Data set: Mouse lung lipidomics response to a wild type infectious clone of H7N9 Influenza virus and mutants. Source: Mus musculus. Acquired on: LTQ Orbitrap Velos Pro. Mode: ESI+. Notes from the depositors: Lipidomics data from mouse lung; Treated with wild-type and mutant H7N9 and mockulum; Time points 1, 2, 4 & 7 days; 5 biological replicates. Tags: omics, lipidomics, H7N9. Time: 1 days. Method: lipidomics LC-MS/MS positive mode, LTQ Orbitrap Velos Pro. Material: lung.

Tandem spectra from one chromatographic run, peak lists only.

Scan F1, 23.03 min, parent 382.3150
<10%	87.0426,137.0618,174.1098,250.1131,255.2515,261.1858,269.1747,270.1080,278.1366,308.3421,323.2557,324.1404,325.2470,326.1501,336.3831,340.2274,346.1949,347.3725,350.3238,354.3438,373.3574
10-40%	322.1093,337.2298,341.1031,365.2684
>40%	103.0207,175.0378,364.2620

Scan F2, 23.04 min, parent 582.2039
<10%	110.0337,120.0862,123.0782,224.8227,227.8483,317.6566,343.2550,345.7603
10-40%	100.1117,184.0722,223.0626,226.1430,285.0081,311.2926,336.2681,367.9576,393.0847,394.0889,470.1180,475.2682,525.1743
>40%	337.0230,355.0680,526.1810

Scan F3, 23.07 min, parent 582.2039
<10%	223.0311,355.0565,371.8174,445.1493,525.2714,537.3881,564.4697
10-40%	519.1636,526.2383
>40%	371.0869

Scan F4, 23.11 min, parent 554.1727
<10%	185.0629,195.0408,227.2344,325.2558,369.1486,417.4172,433.4857,435.2617,437.3357,445.4601,449.1288,455.6905,456.4610,463.5262,480.3475,493.7155,494.5458
10-40%	283.2817,473.4621,496.3118,508.2654,510.4208,519.5884,535.4181
>40%	491.5007,509.4416,536.4413,537.4548

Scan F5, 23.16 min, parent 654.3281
<10%	341.4214,368.4150,397.3407,398.2087,483.3919,513.5276,519.2357,549.5619,555.5537,556.5200,560.4253,591.0125,594.5143,595.9430,596.5813,598.4183,611.5845,618.4913,619.5720,635.8762,638.2556,645.5637
10-40%	469.4400,573.4913,591.6403,609.5822,636.6456
>40%	637.4739

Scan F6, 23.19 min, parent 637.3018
<10%	184.0725,337.0222,353.1872,469.1152,637.2975
10-40%	393.0846
>40%	525.1771,581.2395

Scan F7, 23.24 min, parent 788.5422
<10%	183.9885,604.5348
10-40%	770.5863,771.7325
>40%	603.5990

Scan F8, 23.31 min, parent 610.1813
<10%	100.1116,167.0545,225.0421,266.9981,344.9748,415.0348,418.9930,425.3237
10-40%	149.0441,184.0722,221.0831,239.0934,281.0498,285.0082,299.0601,400.9827
>40%	355.0680

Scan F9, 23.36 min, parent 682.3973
<10%	165.0302,297.1238,525.2151
10-40%	353.1858
>40%	581.2780,637.3385

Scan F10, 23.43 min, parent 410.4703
<10%	115.1370,121.1023,123.0819,164.1399,204.1847,217.8526,280.1968,297.2893,298.8178,305.2084,325.2219,328.2839,329.3128,336.2997,347.2340,350.3711,351.1771,352.2663,365.3372,366.3185,368.0710,369.2256,374.0790,382.3364,393.2184
10-40%	216.9583,392.3257
>40%	410.4679

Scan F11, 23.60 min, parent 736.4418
<10%	186.0765,525.2125
10-40%	100.1117,185.0760,353.1858
>40%	184.0722,581.2762,637.3380

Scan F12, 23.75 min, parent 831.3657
<10%	185.0756,353.1855,581.2751
10-40%	116.9674,637.3375
>40%	184.0721,195.0347

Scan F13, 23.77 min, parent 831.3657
<10%	184.0699,195.0579,638.3157,646.6716,690.7018,794.6194,795.6106
10-40%	812.6155,813.6024
>40%	637.4100

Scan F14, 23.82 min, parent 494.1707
<10%	141.0808,209.2661,291.2736,307.2165,322.2501,364.2041,377.3305,413.3864,419.6534,420.3630,434.2151,436.2291,438.1957,450.1605,451.9077,458.5448,459.4580,467.4906
10-40%	184.1797,293.1007,433.4275,445.2066,448.3382,475.4021,477.4478
>40%	431.3784,449.3076,476.4625

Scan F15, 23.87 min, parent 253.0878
<10%	99.1050,109.1206,111.1050,125.1368,127.0107,135.1376,139.1769,141.1324,151.0712,153.0786,155.0176,161.1392,165.1291,167.1679,171.1647,179.1651,180.0356,189.1956,235.9311
10-40%	169.1053,177.0950,193.0751,197.0850,207.1922,217.2259
>40%	195.1199,210.9549,235.1133

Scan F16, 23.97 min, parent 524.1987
<10%	258.1088,339.2878
10-40%	506.3574
>40%	104.1065,184.0722

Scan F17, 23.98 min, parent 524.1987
<10%	339.3122,373.2225,445.2498,446.2536,461.3535,478.7734,479.4375,505.5592,507.4448
10-40%	184.0536
>40%	447.1456,506.4111

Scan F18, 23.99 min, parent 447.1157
<10%	103.0927,131.0424,150.0438,151.0403,156.1248,167.0542,264.0146,326.9857,341.0143,377.1344,403.9171
10-40%	149.0441,342.0185,359.0265,360.0284,431.0829
>40%	343.0138,361.0242

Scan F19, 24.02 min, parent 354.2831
<10%	267.0466,309.2947
10-40%	336.1960,337.2747
>40%	103.0550,175.0309

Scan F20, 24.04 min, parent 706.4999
<10%	184.9117,309.1927,496.4654,521.4401,565.6677,632.6871,643.6024,646.2635,648.5466,661.2275,662.7227,670.5957,676.4052,689.4668,697.6671
10-40%	688.5471
>40%	183.9910

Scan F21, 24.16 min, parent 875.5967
<10%	363.2266,576.0420,577.4081,581.3011,584.3841,672.6316,688.4550,689.7390,715.4554,716.6221,734.5513,757.5375,777.4690,787.7650,799.3854,812.5995,815.5999,816.6946,818.4999,839.6549,843.3896,856.3019
10-40%	761.5726,788.5675,858.6935
>40%	690.7574,817.6077,857.5511

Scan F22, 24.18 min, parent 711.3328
<10%	444.3430,570.6814,576.3795,582.3456,607.7064,615.7820,630.4377,639.3419,666.7034,669.3705
10-40%	184.0447,364.3622,390.3107,413.9561,527.4131,571.6293,625.3770,627.3601,631.5684,652.5035,653.5311,667.6017,676.7821,680.4205,684.5406,695.6499
>40%	614.6438,694.5376

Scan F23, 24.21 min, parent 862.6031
<10%	110.0210,115.9984,157.0525,163.0272,163.1112,166.0116,180.1849,192.9796,219.1732,301.2147,393.7258,498.2945,727.1884,786.2191
10-40%	120.9655,336.1904,655.5667,677.5457,775.5140
>40%	184.0722,207.9968

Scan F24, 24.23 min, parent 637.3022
<10%	147.1160,184.0722,239.0455,337.0221,353.1860,449.1471,469.1144
10-40%	393.0844,525.1767
>40%	581.2390,637.3013

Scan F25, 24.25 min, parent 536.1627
<10%	100.1116,104.1065,147.0650,184.0724,223.0624,225.0414,239.0936,326.9644,355.0673,417.8564,476.8680
10-40%	167.0546,221.0831,341.0168,344.9747,359.0270
>40%	149.0442,281.0499,299.0604,415.0348

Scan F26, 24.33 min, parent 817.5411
<10%	119.0845,124.9992,185.0755,186.0786,207.1723,280.1288,381.2106,442.2298,470.2252,526.2837,548.2736,554.3546,576.2729,604.3377,632.5583,660.3976
10-40%	163.1108,364.1847,386.1687,492.2106,498.2927
>40%	184.0722,219.1729,336.1900

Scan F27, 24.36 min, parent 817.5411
<10%	183.9698,218.9876,364.2288,381.2094,470.2224,543.3399,548.2678,554.4233,577.1813,604.3863,660.3827,676.5172,687.4319,744.6552,757.5928,781.5923,798.7072,800.6028
10-40%	582.3810,599.4551,631.7845,688.4375,705.4485,772.5835,799.5712
>40%	576.2495,632.5341,761.4813

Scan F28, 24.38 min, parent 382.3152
<10%	97.1285,115.1451,137.0964,147.1704,163.0695,164.1436,179.0981,209.0314,225.0497,241.2808,294.2234,295.3618,308.1915,319.2160,321.1577,323.2905,328.1952,338.0423,340.1758,346.3947,347.3416,350.3841
10-40%	322.3222,337.0859,365.2745
>40%	103.0567,175.0029,364.2379

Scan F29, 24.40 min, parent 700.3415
<10%	184.0607,364.3187,500.4529,510.4831,515.3472,551.7035,577.5412,597.6411,601.7259,602.5891,619.5284,637.5521,640.5444,642.5943,643.5964,644.5359,656.1471,657.4257,668.5767,681.7820,682.6448
10-40%	641.4824,654.3019,683.6480
>40%	655.3583

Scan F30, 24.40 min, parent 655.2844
<10%	95.0851,109.1005,329.0962,330.0979,331.0912,411.0576,542.1567
10-40%	543.1542,598.2187
>40%	599.2180,655.2792
